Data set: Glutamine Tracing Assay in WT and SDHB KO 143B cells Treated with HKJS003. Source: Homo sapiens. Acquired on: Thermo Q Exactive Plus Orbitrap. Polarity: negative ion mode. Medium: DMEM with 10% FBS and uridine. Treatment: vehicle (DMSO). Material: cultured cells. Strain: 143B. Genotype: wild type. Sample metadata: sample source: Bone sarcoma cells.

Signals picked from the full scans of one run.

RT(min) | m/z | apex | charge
0.08 | 91.029 | 2.3e6 | -
0.16 | 135.944 | 1.0e6 | -
0.23 | 106.040 | 1.9e7 | -
0.23 | 91.029 | 2.0e6 | -
0.25 | 128.034 | 4.9e6 | -
0.25 | 136.051 | 1.0e6 | -
0.42 | 106.040 | 1.9e7 | -
0.42 | 157.123 | 5.1e6 | -
0.42 | 91.029 | 2.3e6 | -
0.42 | 98.024 | 1.1e6 | -
0.42 | 136.051 | 1.0e6 | 1
0.57 | 106.040 | 1.7e7 | -
0.57 | 157.122 | 5.0e6 | -
0.59 | 83.024 | 5.8e6 | -
0.59 | 128.034 | 4.7e6 | -
0.59 | 82.029 | 1.8e6 | 1
0.59 | 136.051 | 1.0e6 | -
0.59 | 134.046 | 6.8e5 | -
0.69 | 106.040 | 1.5e7 | -
0.76 | 132.056 | 3.9e6 | -
0.76 | 136.051 | 1.1e6 | -
0.78 | 98.024 | 1.1e6 | -
0.83 | 157.123 | 5.4e6 | -
0.83 | 129.091 | 1.5e6 | -
0.90 | 132.056 | 3.8e6 | -
0.90 | 136.051 | 1.0e6 | -
0.90 | 114.019 | 7.5e5 | -
0.90 | 75.007 | 5.6e5 | -
0.93 | 91.029 | 2.1e6 | -
0.93 | 82.029 | 1.7e6 | -
1.00 | 157.123 | 5.3e6 | -
1.17 | 91.029 | 1.8e6 | -
1.17 | 136.051 | 1.0e6 | -
1.19 | 129.091 | 1.5e6 | -
1.19 | 134.046 | 7.2e5 | -
1.31 | 157.122 | 5.2e6 | -
1.39 | 106.040 | 2.1e7 | -
1.39 | 132.056 | 4.6e6 | -
1.39 | 98.023 | 1.0e6 | -
1.41 | 135.944 | 7.0e5 | -
